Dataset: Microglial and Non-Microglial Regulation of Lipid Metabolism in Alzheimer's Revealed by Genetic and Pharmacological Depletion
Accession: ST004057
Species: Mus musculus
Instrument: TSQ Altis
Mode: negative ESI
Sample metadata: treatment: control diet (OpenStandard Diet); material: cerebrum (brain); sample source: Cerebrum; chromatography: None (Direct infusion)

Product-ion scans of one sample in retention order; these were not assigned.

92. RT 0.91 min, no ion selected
867.4167[11.6]
857.7500[28.4]
854.2500[11.6]
820.7094[34.6]
812.8416[16.4]
762.3333[11.9]
740.9167[22.1]
735.2508[19.4]
733.8333[10.2]
725.2500[10.9]
715.9167[22.4]
703.3884[16.1]
685.1676[48.3]
649.7504[10.9]
646.5839[28.9]
633.4659[14.9]
631.8333[8.4]
620.8364[7.9]
613.4186[100.0]
582.9187[24.3]
565.6581[49.0]
564.5359[29.2]

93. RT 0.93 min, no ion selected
888.6667[85.8]
884.9167[29.6]
834.0911[34.0]
816.6674[42.9]
813.2500[20.3]
807.0833[42.4]
801.7092[77.4]
796.0833[57.6]
792.0972[18.7]
774.3341[26.3]
765.0858[65.5]
756.5839[23.5]
733.1892[48.8]
702.6086[48.9]
700.0989[39.7]
697.9167[22.3]
659.7523[36.2]
579.2509[45.2]
564.3061[100.0]
554.5837[48.0]
551.4167[21.2]
550.5871[52.1]

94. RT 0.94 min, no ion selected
835.3353[24.3]
834.4172[50.2]
831.1683[100.0]
827.0000[7.5]
819.1706[25.8]
818.2500[10.9]
805.0000[11.0]
800.0833[9.9]
790.0000[15.9]
769.8333[18.5]
735.1667[14.6]
724.8533[30.7]
722.7500[10.4]
700.3351[22.2]
564.4781[94.9]
563.1415[17.9]
539.1666[51.6]
531.0840[31.8]
516.0000[10.7]
510.0833[16.2]
506.6674[33.0]
503.9789[65.8]

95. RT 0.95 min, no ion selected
820.3333[11.1]
772.0833[4.6]
720.4180[7.9]
709.2500[19.2]
701.5000[2.6]
673.0025[10.1]
662.8333[7.2]
661.5000[21.1]
659.6667[11.5]
657.3333[12.9]
647.1441[100.0]
634.7516[19.4]
625.1810[3.6]
597.8333[9.1]
564.2301[47.4]
563.1667[4.7]
551.5101[16.1]
526.6667[3.9]
511.6421[4.1]
509.4167[2.6]
508.8342[17.6]
503.0734[2.5]

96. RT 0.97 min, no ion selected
882.4167[4.7]
870.1667[10.8]
860.6667[12.6]
857.5012[6.0]
778.1667[33.1]
772.8336[27.3]
763.3333[6.1]
738.9167[23.6]
711.9173[7.5]
688.7006[27.6]
682.0000[5.8]
674.4177[11.4]
673.3333[4.5]
646.4174[10.8]
620.4167[10.4]
573.3790[26.6]
570.0455[22.6]
565.6542[7.4]
564.5459[100.0]
551.5846[6.2]
550.5956[21.3]
539.4182[12.0]

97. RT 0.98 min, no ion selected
858.5834[79.5]
809.7500[24.8]
789.3333[88.0]
762.6667[17.2]
762.0833[13.0]
721.0843[7.3]
705.7646[12.4]
700.4190[17.2]
695.5850[16.3]
657.3333[17.2]
654.0000[26.3]
648.0833[7.1]
646.6858[13.6]
606.7500[5.7]
593.1667[16.7]
592.5833[15.6]
583.9167[8.1]
566.9177[31.5]
565.4360[32.3]
564.5051[100.0]
550.5003[46.0]
515.6708[9.8]

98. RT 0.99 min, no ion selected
883.0843[24.3]
875.0854[16.2]
863.4198[100.0]
827.6696[7.2]
818.0002[48.6]
813.2505[8.7]
700.4167[5.5]
693.0833[5.0]
676.9167[7.5]
667.9167[19.4]
647.4175[11.4]
633.6667[10.8]
629.0080[43.6]
619.5026[88.1]
607.1667[65.5]
579.6669[26.8]
574.4167[13.9]
565.7277[56.2]
564.6580[39.4]
557.4167[12.9]
555.5000[9.6]
550.6740[26.9]

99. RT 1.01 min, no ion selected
893.0850[51.8]
856.0002[100.0]
838.8351[18.0]
748.3333[44.7]
745.6667[26.0]
732.0000[39.7]
702.7508[39.0]
700.5233[41.4]
697.5003[26.5]
666.6744[50.0]
658.7389[61.7]
646.3721[84.0]
639.0997[19.4]
634.7500[35.0]
616.9099[29.9]
584.2500[67.9]
582.9167[21.3]
575.0000[24.2]
571.4167[21.3]
564.6507[98.3]
541.6760[20.1]
539.6675[32.0]

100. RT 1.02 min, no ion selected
830.6667[18.0]
819.9168[54.3]
814.9169[28.7]
807.5012[42.6]
782.5935[17.2]
770.5000[25.4]
757.1888[20.1]
745.8896[17.4]
702.8635[25.1]
700.4625[100.0]
666.0001[38.3]
657.5833[28.8]
603.0008[30.0]
587.3369[73.5]
566.8333[19.2]
564.4409[54.4]
560.5005[33.8]
550.2192[33.3]
540.4177[47.4]
538.4167[28.7]
537.5833[32.7]
536.2500[58.7]

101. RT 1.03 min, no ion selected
858.7443[23.0]
857.5869[22.4]
850.2501[36.6]
820.7500[15.5]
817.0833[45.2]
806.8333[20.2]
801.9177[48.6]
801.0000[35.9]
774.0833[15.5]
763.6667[25.6]
740.7574[82.0]
700.5208[100.0]
686.7521[24.6]
647.4261[14.0]
646.8333[25.2]
623.0000[37.2]
606.5853[52.4]
592.4167[19.0]
574.1710[16.6]
572.2500[16.6]
565.7500[14.9]
564.6060[28.7]

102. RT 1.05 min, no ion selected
865.8334[9.4]
848.4200[20.2]
823.1700[6.6]
821.0178[100.0]
813.0833[9.5]
810.5000[8.6]
802.0833[10.5]
789.5833[24.7]
755.2505[17.0]
717.5042[5.8]
702.5000[9.6]
700.5142[17.1]
683.0833[10.4]
679.0006[16.0]
672.2596[9.6]
663.0872[16.4]
662.0866[8.2]
646.7523[5.8]
573.4175[12.5]
564.7091[9.2]
553.1667[13.2]
550.7371[17.2]

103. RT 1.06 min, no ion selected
874.7502[19.1]
858.6667[8.1]
835.6032[33.1]
833.6292[26.0]
825.9167[9.5]
809.8896[38.7]
789.0833[9.3]
771.0833[9.1]
721.0053[5.1]
702.5833[6.6]
700.5155[38.6]
681.1241[10.0]
675.6667[6.6]
659.7500[21.2]
652.0017[33.3]
644.5833[7.7]
638.3333[7.8]
617.0000[11.9]
615.0833[10.5]
564.5133[100.0]
562.6671[9.4]
550.3908[38.6]
